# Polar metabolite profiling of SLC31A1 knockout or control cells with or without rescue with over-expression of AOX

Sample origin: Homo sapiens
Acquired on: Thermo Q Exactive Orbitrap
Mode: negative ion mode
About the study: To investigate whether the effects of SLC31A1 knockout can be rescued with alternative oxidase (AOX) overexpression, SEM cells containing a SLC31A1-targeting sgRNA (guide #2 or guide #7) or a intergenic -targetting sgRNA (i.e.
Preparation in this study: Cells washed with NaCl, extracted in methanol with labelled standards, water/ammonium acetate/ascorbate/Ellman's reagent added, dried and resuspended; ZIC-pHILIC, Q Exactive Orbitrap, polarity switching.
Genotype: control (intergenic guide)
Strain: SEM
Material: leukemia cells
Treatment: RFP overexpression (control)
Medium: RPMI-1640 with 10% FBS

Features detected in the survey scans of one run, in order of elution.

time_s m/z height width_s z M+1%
451 251.998 7.6e4 18 - -
451 185.112 7.5e4 26 - -
451 78.919 6.9e4 6 - -
452 364.054 7.7e4 14 - -
453 144.030 1.4e5 57 - -
453 86.025 1.3e5 36 - -
453 301.057 1.3e5 36 - -
453 100.040 1.0e5 35 - -
453 168.984 9.3e4 9 - -
453 200.986 8.1e4 17 - -
453 152.036 7.3e4 23 - -
454 80.965 1.1e6 27 - -
454 112.004 8.5e4 18 - -
454 189.052 7.8e4 21 - -
454 124.994 7.7e4 8 - -
454 164.057 7.6e4 8 - -
456 378.049 2.4e5 16 - -
456 171.103 1.4e5 39 - -
456 153.990 1.2e5 6 - -
456 351.075 1.2e5 11 - -
456 571.077 1.1e5 11 - -
456 129.031 8.7e4 24 - -
456 295.886 7.9e4 14 - -
457 433.080 8.1e5 16 1 17
457 432.084 2.4e5 14 - -
457 131.018 1.6e5 23 - -
457 465.070 9.2e4 12 - -
457 146.046 8.0e4 6 - -
459 219.176 2.4e5 47 - -
459 179.056 1.8e5 27 - -
459 129.092 9.1e4 26 - -
459 139.005 8.1e4 14 - -
459 123.902 7.0e4 11 - -
460 91.022 3.4e5 44 - -
460 419.084 2.7e5 29 1 20
460 295.068 2.2e5 18 - -
460 266.999 1.8e5 15 - -
460 132.038 1.5e5 12 - -
460 130.051 1.3e5 39 - -
460 445.100 1.3e5 30 - -
